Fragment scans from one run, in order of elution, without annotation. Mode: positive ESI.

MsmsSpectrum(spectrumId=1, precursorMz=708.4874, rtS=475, ms2=[(154.085, 123), (172.098, 90), (190.104, 73), (365.135, 772), (366.137, 259), (510.413, 133), (528.424, 999), (529.429, 255), (530.432, 67), (546.438, 85)])

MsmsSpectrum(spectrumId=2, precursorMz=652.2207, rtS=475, ms2=[(337.103, 999), (338.105, 202), (365.134, 168), (366.137, 40)])

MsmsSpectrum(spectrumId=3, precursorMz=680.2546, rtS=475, ms2=[(337.103, 458), (338.106, 84), (365.134, 999), (366.139, 229), (677.483, 131), (678.481, 89)])

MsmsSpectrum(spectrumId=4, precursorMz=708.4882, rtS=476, ms2=[(154.087, 78), (172.096, 87), (337.103, 85), (355.282, 81), (365.134, 999), (366.137, 284), (369.299, 79), (510.416, 137), (528.425, 410), (529.433, 116)])

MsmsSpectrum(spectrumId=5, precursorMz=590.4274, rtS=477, ms2=[(163.076, 127), (164.918, 105), (269.187, 112), (311.252, 116), (337.104, 366), (338.109, 116), (409.344, 301), (429.357, 105), (588.399, 111), (590.427, 999)])

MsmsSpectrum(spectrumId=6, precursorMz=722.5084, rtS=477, ms2=[(291.190, 64), (337.104, 72), (355.281, 135), (365.134, 161), (371.259, 68), (420.207, 62), (542.451, 80), (720.427, 73), (720.604, 124), (722.511, 999)])

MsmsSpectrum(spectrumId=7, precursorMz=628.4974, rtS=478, ms2=[(133.087, 234), (177.109, 116), (311.260, 116), (312.261, 113), (337.104, 999), (338.106, 489), (395.363, 109), (409.118, 117), (413.378, 154), (415.255, 132)])

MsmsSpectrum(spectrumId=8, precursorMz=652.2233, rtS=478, ms2=[(337.103, 999), (338.106, 183), (365.135, 110), (649.201, 103), (650.205, 64)])

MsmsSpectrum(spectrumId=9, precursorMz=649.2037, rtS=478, ms2=[(149.060, 44), (337.104, 999), (338.108, 140), (365.134, 45), (649.204, 164)])

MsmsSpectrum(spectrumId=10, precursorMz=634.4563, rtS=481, ms2=[(311.252, 195), (312.248, 44), (337.102, 208), (338.106, 101), (365.130, 109), (631.253, 57), (631.414, 589), (632.359, 49), (632.421, 387), (634.458, 999)])

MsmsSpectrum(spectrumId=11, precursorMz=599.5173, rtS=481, ms2=[(95.083, 58), (133.084, 85), (153.091, 61), (177.119, 56), (193.157, 67), (284.178, 62), (311.253, 999), (358.199, 66), (365.133, 148), (371.223, 110)])

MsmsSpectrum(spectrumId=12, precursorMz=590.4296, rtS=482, ms2=[(139.112, 37), (275.011, 38), (320.144, 37), (337.101, 268), (338.100, 68), (397.356, 39), (411.360, 236), (412.365, 79), (587.401, 41), (590.430, 999)])

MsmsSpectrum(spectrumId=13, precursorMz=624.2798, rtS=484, ms2=[(105.035, 136), (163.075, 647), (311.257, 194), (312.258, 90), (337.104, 999), (338.107, 287), (355.278, 67), (411.360, 126), (429.362, 57), (622.039, 81)])

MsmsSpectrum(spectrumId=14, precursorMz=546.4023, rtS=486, ms2=[(229.139, 46), (233.077, 98), (267.124, 48), (336.124, 49), (337.102, 858), (337.153, 111), (338.106, 155), (365.130, 56), (382.248, 48), (546.401, 999)])

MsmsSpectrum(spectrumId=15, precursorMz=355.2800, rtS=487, ms2=[(121.104, 99), (139.019, 115), (174.142, 77), (194.031, 76), (205.197, 97), (215.054, 92), (255.209, 79), (319.207, 89), (353.267, 78), (355.281, 999)])

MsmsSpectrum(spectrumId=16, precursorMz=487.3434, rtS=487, ms2=[(285.185, 65), (331.189, 73), (345.200, 67), (353.283, 72), (381.313, 132), (423.324, 417), (424.325, 143), (427.322, 67), (469.327, 999), (470.335, 324)])

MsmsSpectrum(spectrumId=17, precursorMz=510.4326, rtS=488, ms2=[(125.061, 319), (133.085, 556), (137.069, 377), (179.067, 409), (267.160, 377), (283.172, 359), (303.181, 999), (347.269, 303), (492.307, 343), (507.297, 319)])

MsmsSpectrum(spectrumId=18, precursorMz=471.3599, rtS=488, ms2=[(95.087, 130), (99.010, 122), (135.033, 128), (141.130, 113), (149.127, 113), (191.179, 155), (192.103, 125), (207.172, 189), (409.335, 121), (471.363, 999)])

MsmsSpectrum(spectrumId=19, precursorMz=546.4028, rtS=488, ms2=[(103.060, 90), (163.072, 105), (215.121, 76), (233.080, 211), (248.058, 82), (267.119, 184), (268.120, 153), (337.100, 999), (338.106, 215), (546.401, 694)])

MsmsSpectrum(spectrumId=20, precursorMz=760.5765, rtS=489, ms2=[(89.060, 478), (133.087, 786), (177.114, 671), (184.073, 300), (221.139, 273), (337.103, 606), (365.141, 253), (445.234, 446), (451.265, 999), (760.571, 326)])

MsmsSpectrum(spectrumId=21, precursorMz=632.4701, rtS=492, ms2=[(133.085, 884), (201.044, 343), (289.254, 803), (333.280, 530), (337.105, 999), (338.133, 634), (613.404, 625), (629.432, 333), (630.388, 366), (630.445, 324)])

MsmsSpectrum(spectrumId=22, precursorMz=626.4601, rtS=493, ms2=[(135.115, 133), (159.119, 187), (337.102, 329), (393.350, 733), (394.350, 265), (395.365, 479), (396.370, 179), (411.360, 999), (412.367, 257), (413.362, 162)])

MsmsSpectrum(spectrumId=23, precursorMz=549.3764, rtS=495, ms2=[(233.076, 45), (234.078, 60), (263.181, 40), (265.141, 45), (337.102, 386), (338.107, 76), (339.109, 49), (546.404, 138), (547.351, 73), (549.373, 999)])

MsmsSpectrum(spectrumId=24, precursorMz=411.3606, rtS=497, ms2=[(107.084, 999), (109.098, 505), (119.085, 841), (121.064, 815), (135.120, 741), (163.151, 563), (171.109, 547), (184.125, 515), (209.111, 620), (350.268, 536)])

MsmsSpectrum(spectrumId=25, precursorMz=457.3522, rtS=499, ms2=[(135.114, 48), (151.004, 35), (229.197, 34), (245.226, 122), (271.160, 62), (409.344, 36), (421.337, 49), (422.348, 46), (439.355, 90), (457.349, 999)])

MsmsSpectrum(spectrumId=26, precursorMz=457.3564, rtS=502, ms2=[(93.070, 689), (95.086, 999), (109.100, 703), (121.063, 725), (147.114, 809), (157.102, 813), (165.092, 972), (185.139, 566), (271.159, 782), (439.355, 694)])

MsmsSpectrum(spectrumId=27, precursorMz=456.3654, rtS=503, ms2=[(109.101, 628), (121.066, 999), (121.103, 487), (135.115, 394), (137.101, 355), (165.092, 500), (261.252, 509), (271.152, 340), (380.183, 343), (421.346, 340)])

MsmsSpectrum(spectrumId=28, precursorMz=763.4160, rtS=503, ms2=[(337.102, 141), (449.301, 999), (450.305, 269), (451.308, 42), (761.481, 47)])

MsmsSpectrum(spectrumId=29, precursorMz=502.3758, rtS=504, ms2=[(89.061, 21), (144.030, 18), (163.073, 18), (165.088, 22), (175.145, 21), (337.099, 21), (337.162, 20), (341.236, 20), (467.306, 37), (502.378, 999)])

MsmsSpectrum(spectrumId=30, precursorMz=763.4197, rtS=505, ms2=[(184.073, 161), (337.105, 347), (338.110, 124), (339.106, 93), (365.129, 122), (418.299, 86), (419.308, 125), (449.300, 999), (450.306, 412), (451.311, 120)])

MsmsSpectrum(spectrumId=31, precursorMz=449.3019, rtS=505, ms2=[(95.086, 133), (109.099, 104), (144.054, 92), (147.119, 159), (161.092, 115), (163.115, 95), (169.121, 94), (177.137, 92), (199.163, 90), (449.300, 999)])

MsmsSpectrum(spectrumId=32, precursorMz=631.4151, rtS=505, ms2=[(133.084, 99), (183.124, 104), (279.231, 116), (291.224, 104), (317.167, 104), (319.223, 97), (333.160, 96), (337.106, 124), (613.386, 110), (631.418, 999)])

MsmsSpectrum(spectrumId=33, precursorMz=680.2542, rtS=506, ms2=[(337.104, 576), (338.105, 89), (365.134, 999), (366.139, 255), (367.137, 42)])

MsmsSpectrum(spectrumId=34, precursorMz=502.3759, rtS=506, ms2=[(119.087, 70), (121.082, 70), (133.089, 89), (135.080, 62), (163.145, 61), (165.091, 74), (183.114, 74), (233.222, 67), (486.328, 61), (502.379, 999)])

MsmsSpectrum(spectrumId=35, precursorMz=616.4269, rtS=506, ms2=[(203.053, 500), (204.054, 112), (337.102, 612), (338.107, 120), (365.142, 111), (411.356, 139), (608.887, 116), (613.409, 214), (614.410, 182), (616.426, 999)])

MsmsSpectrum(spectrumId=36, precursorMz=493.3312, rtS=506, ms2=[(95.075, 92), (105.069, 99), (135.113, 85), (158.014, 88), (185.009, 99), (189.093, 90), (307.098, 103), (308.109, 187), (363.169, 165), (493.329, 999)])

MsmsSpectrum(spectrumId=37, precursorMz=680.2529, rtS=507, ms2=[(337.103, 422), (338.106, 66), (365.134, 999), (366.139, 212)])

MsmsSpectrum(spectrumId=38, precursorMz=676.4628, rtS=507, ms2=[(163.075, 54), (337.103, 523), (338.107, 51), (365.134, 999), (366.136, 124), (512.426, 93), (513.430, 43), (514.406, 170), (515.412, 52)])

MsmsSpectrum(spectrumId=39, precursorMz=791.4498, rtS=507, ms2=[(337.104, 999), (338.106, 198), (365.129, 83), (449.296, 143), (477.333, 486), (478.340, 145), (479.347, 46), (789.527, 61)])

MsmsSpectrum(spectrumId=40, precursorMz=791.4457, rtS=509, ms2=[(337.103, 999), (338.108, 145), (365.133, 396), (427.319, 102), (449.305, 299), (450.306, 136), (467.318, 83), (477.334, 491), (478.339, 285), (479.353, 87)])

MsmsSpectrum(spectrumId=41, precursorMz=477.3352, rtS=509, ms2=[(93.074, 93), (105.041, 98), (121.027, 96), (121.068, 96), (135.042, 89), (135.082, 97), (161.096, 117), (317.294, 93), (415.353, 106), (477.334, 999)])

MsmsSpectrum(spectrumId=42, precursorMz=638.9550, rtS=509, ms2=[(157.120, 173), (175.131, 212), (233.170, 135), (325.196, 972), (326.201, 150), (337.102, 999), (338.107, 202), (395.351, 159), (637.378, 140), (637.438, 151)])

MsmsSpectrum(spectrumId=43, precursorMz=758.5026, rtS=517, ms2=[(133.089, 52), (184.073, 135), (283.261, 156), (337.102, 182), (338.099, 67), (445.229, 210), (446.232, 75), (756.506, 63), (756.549, 57), (758.498, 999)])

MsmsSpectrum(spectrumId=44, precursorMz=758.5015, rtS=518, ms2=[(184.073, 107), (187.131, 122), (221.153, 79), (283.266, 100), (294.249, 66), (337.101, 152), (365.142, 66), (445.233, 304), (446.222, 104), (758.501, 999)])

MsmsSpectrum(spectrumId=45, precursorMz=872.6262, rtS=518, ms2=[(133.085, 223), (177.107, 111), (229.148, 100), (309.278, 999), (310.273, 110), (337.100, 207), (353.314, 145), (397.319, 110), (869.531, 99), (872.616, 310)])

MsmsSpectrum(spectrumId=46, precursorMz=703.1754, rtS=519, ms2=[(117.090, 117), (163.075, 140), (164.079, 79), (175.131, 96), (291.214, 101), (337.104, 421), (365.133, 999), (389.250, 77), (679.460, 90), (701.479, 202)])

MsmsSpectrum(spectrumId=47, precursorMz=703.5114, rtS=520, ms2=[(117.087, 102), (163.071, 184), (175.134, 154), (233.173, 135), (337.103, 76), (365.136, 999), (366.138, 81), (411.362, 82), (701.460, 100), (701.493, 167)])

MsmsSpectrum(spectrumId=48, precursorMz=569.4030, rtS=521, ms2=[(129.016, 82), (135.115, 86), (147.114, 85), (209.118, 84), (216.133, 89), (261.107, 95), (309.284, 95), (338.105, 93), (567.362, 92), (569.399, 999)])

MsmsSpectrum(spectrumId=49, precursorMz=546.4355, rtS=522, ms2=[(124.075, 47), (149.061, 59), (190.139, 49), (202.075, 45), (207.100, 48), (231.081, 53), (233.077, 127), (251.051, 49), (337.104, 999), (338.112, 221)])

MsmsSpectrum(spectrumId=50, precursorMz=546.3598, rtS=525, ms2=[(177.053, 247), (207.064, 180), (223.059, 440), (251.053, 999), (252.055, 134), (269.064, 252), (279.121, 105), (325.124, 113), (337.103, 448), (543.381, 153)])

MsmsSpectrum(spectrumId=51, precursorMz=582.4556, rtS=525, ms2=[(125.097, 97), (149.096, 91), (235.001, 108), (264.267, 102), (265.140, 142), (267.156, 118), (283.260, 999), (284.265, 349), (297.202, 92), (579.366, 97)])

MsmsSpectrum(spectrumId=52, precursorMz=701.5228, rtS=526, ms2=[(117.092, 999), (159.147, 373), (163.074, 810), (233.172, 630), (234.175, 404), (337.106, 894), (365.135, 539), (525.351, 363), (679.459, 573), (699.454, 414)])

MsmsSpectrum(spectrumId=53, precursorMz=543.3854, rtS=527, ms2=[(195.065, 65), (223.059, 83), (225.073, 63), (251.049, 105), (267.131, 48), (284.261, 59), (333.236, 48), (337.101, 198), (541.414, 56), (543.386, 999)])

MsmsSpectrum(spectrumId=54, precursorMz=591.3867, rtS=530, ms2=[(109.062, 102), (211.148, 62), (337.102, 128), (347.289, 63), (396.356, 68), (411.360, 999), (412.361, 163), (413.361, 92), (440.436, 66), (589.417, 77)])

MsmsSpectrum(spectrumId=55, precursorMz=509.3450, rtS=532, ms2=[(133.099, 53), (195.116, 46), (197.076, 90), (313.273, 69), (357.206, 40), (449.337, 61), (493.315, 51), (506.351, 42), (507.355, 180), (509.344, 999)])

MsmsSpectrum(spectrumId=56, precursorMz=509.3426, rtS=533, ms2=[(149.062, 23), (197.077, 27), (253.096, 28), (313.272, 44), (465.327, 65), (469.353, 20), (471.343, 24), (491.310, 27), (507.353, 92), (509.344, 999)])

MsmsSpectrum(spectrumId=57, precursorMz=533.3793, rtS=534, ms2=[(139.113, 90), (201.051, 93), (219.057, 271), (275.085, 155), (333.204, 141), (335.217, 515), (336.226, 83), (493.332, 81), (531.319, 524), (533.375, 999)])

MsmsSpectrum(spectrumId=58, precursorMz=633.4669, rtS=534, ms2=[(319.223, 352), (320.224, 106), (321.235, 60), (333.203, 66), (335.216, 303), (337.105, 120), (337.234, 114), (630.443, 103), (631.448, 999), (633.471, 759)])

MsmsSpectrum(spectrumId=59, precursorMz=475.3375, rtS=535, ms2=[(137.060, 413), (149.137, 662), (175.078, 343), (217.118, 389), (225.168, 291), (253.210, 306), (259.236, 323), (261.152, 286), (411.320, 321), (475.335, 999)])

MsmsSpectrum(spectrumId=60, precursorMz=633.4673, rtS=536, ms2=[(227.130, 70), (319.221, 303), (335.217, 187), (336.221, 64), (337.198, 68), (337.228, 150), (630.440, 143), (631.374, 81), (631.455, 999), (633.464, 694)])

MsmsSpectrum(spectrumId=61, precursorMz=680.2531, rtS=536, ms2=[(337.104, 604), (338.106, 89), (365.134, 999), (366.139, 260), (367.140, 50)])

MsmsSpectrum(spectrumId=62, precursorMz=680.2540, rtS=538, ms2=[(337.104, 529), (338.106, 103), (365.135, 999), (366.138, 245)])

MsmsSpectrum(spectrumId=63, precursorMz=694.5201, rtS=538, ms2=[(117.093, 226), (175.132, 307), (233.171, 441), (337.103, 999), (338.101, 472), (339.108, 175), (389.242, 209), (447.290, 218), (679.462, 233), (691.482, 199)])

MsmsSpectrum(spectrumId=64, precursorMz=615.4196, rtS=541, ms2=[(179.197, 55), (245.224, 69), (261.101, 58), (317.168, 109), (337.103, 115), (427.353, 84), (437.326, 71), (613.404, 94), (613.443, 108), (615.421, 999)])

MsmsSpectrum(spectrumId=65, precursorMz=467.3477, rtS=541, ms2=[(133.099, 78), (137.133, 88), (145.101, 102), (184.889, 129), (213.165, 76), (241.202, 84), (452.374, 81), (465.327, 147), (465.359, 105), (467.347, 999)])

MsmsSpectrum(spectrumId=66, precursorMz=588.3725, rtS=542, ms2=[(190.997, 254), (209.006, 472), (227.018, 95), (237.001, 999), (238.006, 107), (255.012, 397), (256.014, 101), (283.264, 94), (305.247, 79), (311.073, 118)])

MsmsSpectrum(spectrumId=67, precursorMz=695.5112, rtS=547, ms2=[(175.133, 185), (233.073, 159), (233.173, 144), (243.160, 208), (289.198, 126), (337.101, 999), (338.105, 140), (571.393, 190), (692.467, 143), (693.473, 140)])

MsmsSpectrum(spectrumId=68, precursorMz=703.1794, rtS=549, ms2=[(117.092, 282), (175.133, 542), (337.104, 439), (365.136, 975), (377.325, 247), (540.464, 999), (541.461, 509), (542.438, 481), (543.443, 253), (679.451, 202)])

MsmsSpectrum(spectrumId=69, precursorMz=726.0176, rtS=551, ms2=[(133.088, 350), (175.130, 638), (186.123, 476), (215.144, 463), (233.174, 999), (291.212, 441), (365.133, 761), (543.444, 518), (723.493, 480), (723.555, 333)])

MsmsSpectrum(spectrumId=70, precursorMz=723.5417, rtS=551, ms2=[(117.091, 511), (186.123, 222), (233.175, 224), (309.278, 213), (337.107, 178), (338.105, 177), (407.299, 190), (542.439, 999), (543.446, 448), (721.385, 330)])

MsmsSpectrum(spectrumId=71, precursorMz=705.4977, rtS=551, ms2=[(117.092, 111), (175.132, 85), (365.134, 999), (366.136, 248), (377.319, 97), (540.459, 424), (541.466, 252), (542.442, 691), (543.443, 244), (702.506, 94)])

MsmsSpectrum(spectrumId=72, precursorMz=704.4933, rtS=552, ms2=[(233.172, 164), (337.103, 189), (365.136, 999), (366.146, 138), (447.294, 131), (540.464, 822), (541.463, 351), (542.440, 958), (543.443, 450), (563.381, 131)])

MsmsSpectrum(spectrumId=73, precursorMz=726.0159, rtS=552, ms2=[(157.122, 765), (175.132, 670), (186.126, 650), (233.174, 999), (291.214, 746), (337.102, 740), (365.131, 810), (389.250, 965), (447.291, 495), (621.418, 542)])

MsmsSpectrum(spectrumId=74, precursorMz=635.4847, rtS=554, ms2=[(109.104, 145), (199.133, 226), (319.224, 334), (337.105, 291), (337.245, 195), (632.442, 174), (633.378, 231), (633.414, 324), (633.467, 335), (635.483, 999)])

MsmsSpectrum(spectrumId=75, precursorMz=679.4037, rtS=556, ms2=[(337.104, 452), (338.106, 97), (365.135, 999), (366.139, 234), (679.404, 215)])

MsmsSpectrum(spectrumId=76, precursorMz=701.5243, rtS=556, ms2=[(117.090, 319), (233.177, 477), (337.103, 432), (365.134, 318), (505.338, 315), (540.457, 999), (541.466, 691), (621.420, 376), (699.490, 310), (701.515, 585)])

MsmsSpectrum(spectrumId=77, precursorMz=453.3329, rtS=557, ms2=[(107.083, 85), (123.119, 91), (187.115, 61), (189.166, 149), (197.191, 62), (201.166, 71), (215.184, 61), (300.216, 60), (436.341, 57), (453.332, 999)])

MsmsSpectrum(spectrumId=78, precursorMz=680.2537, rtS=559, ms2=[(337.103, 502), (338.104, 75), (365.134, 999), (366.136, 239), (367.141, 42)])

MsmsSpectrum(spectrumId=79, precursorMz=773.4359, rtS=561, ms2=[(337.104, 236), (338.108, 66), (457.310, 53), (459.321, 999), (460.322, 359)])

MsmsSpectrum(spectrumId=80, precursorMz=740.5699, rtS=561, ms2=[(197.153, 349), (243.207, 296), (260.236, 503), (261.239, 254), (311.292, 999), (312.294, 182), (379.355, 437), (542.488, 191), (560.491, 214), (738.482, 193)])

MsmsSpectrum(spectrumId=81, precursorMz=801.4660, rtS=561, ms2=[(227.128, 48), (337.099, 66), (365.136, 470), (366.140, 73), (459.321, 999), (460.327, 238), (799.594, 87)])

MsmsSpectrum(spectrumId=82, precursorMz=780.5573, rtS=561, ms2=[(175.134, 122), (233.175, 121), (337.102, 336), (365.137, 146), (437.342, 173), (461.318, 121), (465.328, 167), (466.387, 124), (778.550, 189), (780.562, 999)])

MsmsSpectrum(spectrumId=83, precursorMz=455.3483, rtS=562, ms2=[(131.086, 141), (153.083, 159), (164.920, 165), (225.161, 133), (249.179, 136), (261.186, 185), (351.129, 148), (395.323, 143), (442.283, 309), (455.345, 999)])

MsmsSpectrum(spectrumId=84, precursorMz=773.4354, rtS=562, ms2=[(337.102, 281), (338.111, 42), (459.321, 999), (460.324, 349), (461.325, 77)])

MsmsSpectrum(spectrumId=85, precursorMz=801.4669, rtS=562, ms2=[(365.135, 564), (366.137, 108), (459.320, 999), (460.322, 319), (461.326, 45), (799.588, 51)])

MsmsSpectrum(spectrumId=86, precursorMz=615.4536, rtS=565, ms2=[(133.086, 367), (177.108, 174), (194.161, 88), (211.131, 89), (221.142, 103), (279.231, 108), (298.325, 107), (612.380, 140), (613.397, 102), (613.461, 999)])

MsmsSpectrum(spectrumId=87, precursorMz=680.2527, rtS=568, ms2=[(337.104, 452), (338.105, 95), (365.134, 999), (366.138, 365), (367.141, 51)])

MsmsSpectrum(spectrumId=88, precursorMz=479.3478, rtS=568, ms2=[(107.078, 59), (171.133, 56), (187.120, 60), (207.100, 106), (259.160, 60), (437.348, 75), (459.344, 85), (463.363, 62), (477.327, 93), (479.344, 999)])

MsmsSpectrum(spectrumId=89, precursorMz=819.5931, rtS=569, ms2=[(233.173, 132), (365.134, 999), (366.143, 331), (475.340, 132), (477.330, 211), (505.343, 292), (506.342, 198), (679.463, 138), (817.535, 203), (817.592, 152)])

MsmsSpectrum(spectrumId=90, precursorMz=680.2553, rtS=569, ms2=[(337.103, 454), (338.104, 112), (365.134, 999), (366.137, 218)])

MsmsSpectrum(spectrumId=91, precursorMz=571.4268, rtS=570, ms2=[(113.137, 125), (133.086, 236), (261.109, 100), (309.196, 97), (337.107, 325), (518.385, 115), (537.404, 99), (556.460, 104), (569.436, 710), (571.421, 999)])

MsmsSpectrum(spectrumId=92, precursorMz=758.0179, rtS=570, ms2=[(175.134, 242), (233.173, 476), (337.104, 999), (365.137, 270), (397.383, 226), (443.276, 266), (679.453, 255), (755.033, 253), (755.562, 818), (758.015, 687)])

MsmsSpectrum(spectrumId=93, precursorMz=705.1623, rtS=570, ms2=[(117.089, 128), (255.154, 89), (291.193, 95), (337.106, 125), (365.135, 999), (366.137, 86), (679.455, 96), (701.510, 98), (703.447, 95), (703.505, 96)])

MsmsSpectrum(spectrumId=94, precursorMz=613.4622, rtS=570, ms2=[(177.114, 102), (200.928, 109), (261.136, 178), (309.256, 123), (311.292, 225), (321.242, 125), (385.265, 118), (425.342, 191), (611.453, 238), (613.460, 999)])

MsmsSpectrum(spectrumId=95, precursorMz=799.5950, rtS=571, ms2=[(133.084, 174), (262.255, 212), (337.103, 524), (365.136, 506), (401.340, 312), (437.275, 161), (459.310, 195), (797.574, 468), (797.638, 205), (799.590, 999)])

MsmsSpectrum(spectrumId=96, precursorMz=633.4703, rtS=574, ms2=[(133.083, 105), (311.195, 92), (329.242, 143), (330.242, 207), (335.224, 242), (441.333, 95), (630.437, 221), (630.558, 132), (631.444, 425), (633.471, 999)])

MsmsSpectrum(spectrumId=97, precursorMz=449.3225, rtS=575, ms2=[(111.080, 92), (161.097, 143), (177.125, 78), (187.108, 78), (310.052, 79), (329.290, 78), (415.349, 125), (447.276, 169), (447.319, 999), (449.319, 901)])

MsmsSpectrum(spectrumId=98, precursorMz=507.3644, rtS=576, ms2=[(93.073, 93), (175.116, 99), (185.163, 100), (195.097, 197), (233.119, 96), (365.135, 91), (463.348, 84), (481.357, 121), (505.435, 93), (507.368, 999)])

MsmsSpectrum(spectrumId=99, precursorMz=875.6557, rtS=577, ms2=[(309.282, 99), (435.309, 60), (439.354, 999), (440.359, 315), (449.320, 717), (450.326, 123), (451.341, 91), (873.577, 80), (873.638, 57), (875.668, 68)])

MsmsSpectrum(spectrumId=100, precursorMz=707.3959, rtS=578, ms2=[(297.017, 56), (315.025, 40), (337.103, 36), (365.134, 328), (366.136, 59), (577.260, 71), (651.333, 103), (652.336, 32), (705.487, 36), (707.395, 999)])

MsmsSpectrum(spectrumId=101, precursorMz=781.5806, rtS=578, ms2=[(117.093, 676), (157.122, 345), (175.131, 999), (186.125, 422), (233.173, 710), (291.213, 329), (337.105, 410), (465.333, 346), (563.370, 344), (779.567, 290)])

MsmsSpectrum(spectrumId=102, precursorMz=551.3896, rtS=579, ms2=[(105.069, 41), (131.090, 49), (211.092, 74), (212.093, 66), (224.105, 45), (245.137, 45), (271.159, 53), (463.293, 45), (549.373, 182), (551.395, 999)])

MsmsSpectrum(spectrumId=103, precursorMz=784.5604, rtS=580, ms2=[(117.090, 734), (175.131, 651), (215.142, 453), (233.175, 999), (337.105, 504), (389.255, 436), (505.334, 549), (563.375, 465), (621.418, 506), (737.507, 445)])

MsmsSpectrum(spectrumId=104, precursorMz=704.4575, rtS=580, ms2=[(225.038, 237), (249.001, 171), (295.008, 307), (297.024, 904), (313.021, 288), (315.033, 999), (337.104, 446), (365.134, 508), (371.095, 295), (427.161, 200)])

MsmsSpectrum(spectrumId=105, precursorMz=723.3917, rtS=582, ms2=[(149.059, 67), (337.103, 999), (413.267, 115), (667.330, 121), (721.407, 67), (723.392, 458)])

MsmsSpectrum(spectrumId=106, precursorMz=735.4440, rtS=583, ms2=[(323.256, 44), (365.135, 999), (366.135, 282), (393.297, 41), (413.264, 235), (733.478, 48)])

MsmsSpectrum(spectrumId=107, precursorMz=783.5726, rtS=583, ms2=[(117.091, 46), (233.172, 40), (301.141, 49), (393.296, 999), (394.300, 180), (395.304, 43), (413.266, 521), (414.269, 97)])

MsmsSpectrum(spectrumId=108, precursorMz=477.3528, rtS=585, ms2=[(111.080, 28), (135.126, 32), (139.108, 27), (151.106, 25), (155.100, 32), (186.160, 31), (219.136, 30), (337.109, 39), (461.347, 38), (477.353, 999)])

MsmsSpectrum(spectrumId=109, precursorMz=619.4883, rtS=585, ms2=[(149.129, 120), (245.226, 158), (319.220, 307), (321.241, 168), (322.238, 209), (599.462, 198), (601.483, 154), (602.480, 117), (617.474, 999), (619.488, 960)])

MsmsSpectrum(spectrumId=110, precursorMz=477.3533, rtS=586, ms2=[(113.058, 76), (131.086, 53), (131.114, 43), (151.079, 45), (154.099, 48), (177.171, 48), (187.143, 39), (193.123, 40), (378.163, 42), (477.355, 999)])

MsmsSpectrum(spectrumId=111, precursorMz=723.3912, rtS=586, ms2=[(149.060, 59), (177.111, 58), (186.119, 67), (187.105, 58), (283.259, 116), (337.104, 999), (667.333, 133), (721.415, 69), (721.576, 57), (723.391, 715)])

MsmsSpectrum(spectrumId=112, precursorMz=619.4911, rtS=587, ms2=[(121.104, 89), (137.137, 110), (233.075, 119), (277.177, 128), (319.223, 470), (321.237, 394), (599.458, 95), (615.151, 94), (617.471, 999), (619.490, 708)])

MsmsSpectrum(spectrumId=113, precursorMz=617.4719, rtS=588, ms2=[(93.072, 90), (139.112, 71), (319.222, 332), (320.229, 109), (321.237, 274), (335.223, 75), (601.476, 83), (615.417, 111), (615.466, 107), (617.469, 999)])

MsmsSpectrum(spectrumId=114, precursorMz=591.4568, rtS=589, ms2=[(163.151, 111), (211.096, 149), (228.201, 158), (291.192, 112), (333.166, 246), (335.178, 151), (335.221, 130), (495.306, 111), (589.404, 999), (591.453, 667)])

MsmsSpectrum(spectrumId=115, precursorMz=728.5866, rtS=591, ms2=[(227.127, 138), (337.103, 999), (338.105, 192), (447.309, 62), (725.495, 138), (725.559, 118), (725.844, 63), (726.503, 63), (726.587, 96), (728.589, 68)])

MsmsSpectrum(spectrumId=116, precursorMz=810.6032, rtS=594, ms2=[(117.091, 483), (175.134, 732), (233.174, 776), (244.167, 376), (283.262, 773), (291.219, 466), (367.270, 277), (447.289, 291), (808.688, 999), (810.606, 446)])

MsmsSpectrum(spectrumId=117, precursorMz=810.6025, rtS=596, ms2=[(115.077, 280), (117.090, 379), (175.132, 853), (186.123, 480), (206.136, 268), (233.176, 733), (283.261, 926), (291.216, 373), (447.291, 278), (808.683, 999)])

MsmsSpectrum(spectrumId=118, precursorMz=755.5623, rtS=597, ms2=[(107.087, 143), (193.122, 136), (211.170, 317), (338.108, 144), (365.138, 227), (366.135, 189), (445.233, 233), (457.314, 503), (753.548, 999), (755.555, 954)])

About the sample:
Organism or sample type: Homo sapiens
MS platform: maXis
Study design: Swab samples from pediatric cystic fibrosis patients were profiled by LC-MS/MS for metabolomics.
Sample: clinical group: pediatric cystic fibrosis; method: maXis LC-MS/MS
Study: Pediatric CF samples
Keywords: Cystic fibrosis, pediatric
Accession: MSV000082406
